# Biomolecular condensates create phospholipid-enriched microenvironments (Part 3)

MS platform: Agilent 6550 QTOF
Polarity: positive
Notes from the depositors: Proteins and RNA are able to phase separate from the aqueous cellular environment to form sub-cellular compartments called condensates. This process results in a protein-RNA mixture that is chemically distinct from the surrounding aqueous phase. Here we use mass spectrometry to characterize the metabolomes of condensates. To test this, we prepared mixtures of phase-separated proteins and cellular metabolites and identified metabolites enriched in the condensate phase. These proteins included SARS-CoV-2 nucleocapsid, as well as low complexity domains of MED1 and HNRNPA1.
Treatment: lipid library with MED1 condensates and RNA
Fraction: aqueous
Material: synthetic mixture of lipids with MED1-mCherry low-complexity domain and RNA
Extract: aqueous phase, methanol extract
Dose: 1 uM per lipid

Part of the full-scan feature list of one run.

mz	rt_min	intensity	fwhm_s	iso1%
111.075	27.65	9.9e3	4	-
295.098	27.67	4.6e4	4	-
383.249	27.67	4.0e4	4	26
174.071	27.67	3.8e4	4	-
265.247	27.67	3.3e4	4	-
204.109	27.67	3.1e4	6	-
224.123	27.67	2.8e4	4	-
291.260	27.67	2.4e4	4	-
322.232	27.67	2.4e4	4	-
255.153	27.67	2.0e4	4	-
331.049	27.67	2.0e4	4	-
236.091	27.67	1.9e4	4	-
171.133	27.67	1.8e4	4	-
153.085	27.67	1.7e4	4	-
175.105	27.67	1.5e4	4	-
279.263	27.67	1.4e4	4	-
247.088	27.67	1.3e4	4	-
258.171	27.67	1.3e4	4	-
245.183	27.67	1.2e4	4	-
181.153	27.67	1.2e4	4	-
254.141	27.67	1.2e4	4	-
211.126	27.67	1.1e4	4	-
339.225	27.70	8.9e3	22	-
229.088	27.72	1.1e4	38	-
264.244	27.72	1.1e4	20	-
269.209	27.73	9.0e3	12	-
267.232	27.75	9.8e3	18	-
449.291	27.75	9.2e3	17	-
241.145	27.78	9.6e3	12	-
313.147	27.78	9.6e3	7	-
137.097	27.82	1.1e4	20	-
121.064	27.82	1.0e4	9	-
227.130	27.83	1.3e4	38	-
199.098	27.83	9.7e3	11	-
275.238	27.85	1.2e4	22	-
229.180	27.85	1.1e4	20	-
352.234	27.85	1.0e4	29	-
386.255	27.85	1.0e4	22	-
223.124	27.87	1.4e4	15	-
268.229	27.90	1.1e4	69	-
313.147	27.90	1.0e4	9	-
384.260	27.90	1.0e4	15	-
274.203	27.90	9.0e3	15	-
291.230	27.91	1.4e4	13	-
327.079	27.91	8.6e3	4	-
281.211	27.93	1.0e4	22	-
190.108	27.93	9.9e3	22	-
233.155	27.93	9.5e3	24	-
219.104	27.95	1.7e4	9	-
283.266	27.95	1.2e4	44	-
261.186	27.95	9.6e3	11	-
121.064	27.96	1.0e4	7	-
270.144	27.96	9.6e3	27	-
251.129	27.98	1.1e4	70	-
159.103	27.98	9.9e3	6	-
269.209	28.00	9.3e3	9	-
199.097	28.00	9.2e3	18	-
111.081	28.10	1.1e4	32	-
211.206	28.10	1.0e4	26	-
97.065	28.11	9.3e3	8	-
167.072	28.13	9.2e3	12	-
278.265	28.18	9.1e3	8	-
386.255	28.20	9.0e3	10	-
190.108	28.21	9.5e3	10	-
121.065	28.25	1.1e4	15	-
250.114	28.25	1.1e4	9	-
247.169	28.25	1.0e4	10	-
219.104	28.26	1.8e4	12	-
177.057	28.26	1.1e4	29	-
281.249	28.26	1.0e4	8	-
275.257	28.31	1.1e4	35	-
264.244	28.31	1.0e4	51	-
179.144	28.34	1.3e4	58	-
111.081	28.36	1.2e4	15	-
449.290	28.36	1.0e4	19	-
269.208	28.36	9.7e3	22	-
223.126	28.39	1.5e4	43	-
267.232	28.39	1.0e4	35	-
122.097	28.39	9.7e3	6	-
143.107	28.45	1.0e4	19	-
270.144	28.45	9.3e3	8	-
249.146	28.46	1.2e4	70	-
229.180	28.46	1.1e4	47	-
229.090	28.46	1.1e4	8	-
339.224	28.46	1.0e4	13	-
386.255	28.46	9.8e3	12	-
291.230	28.48	1.4e4	30	-
137.097	28.49	9.7e3	11	-
163.112	28.51	1.2e4	70	-
275.166	28.51	1.2e4	57	-
228.233	28.51	1.1e4	35	-
283.265	28.53	1.1e4	13	-
159.103	28.53	1.1e4	30	-
197.120	28.53	1.0e4	12	-
227.129	28.54	1.3e4	29	-
211.206	28.54	1.1e4	33	-
177.058	28.54	1.0e4	17	-
99.045	28.56	1.3e4	70	-
250.114	28.56	1.0e4	29	-
121.064	28.56	9.5e3	7	-
229.089	28.66	1.1e4	10	-
233.155	28.68	9.9e3	21	-
449.291	28.68	9.7e3	25	-
133.051	28.82	9.9e3	10	-
190.107	28.82	9.1e3	8	-
215.164	28.82	8.7e3	8	-
275.166	28.86	1.1e4	10	-
121.064	28.86	1.0e4	14	-
137.097	28.88	1.0e4	10	-
239.128	28.91	2.2e4	10	-
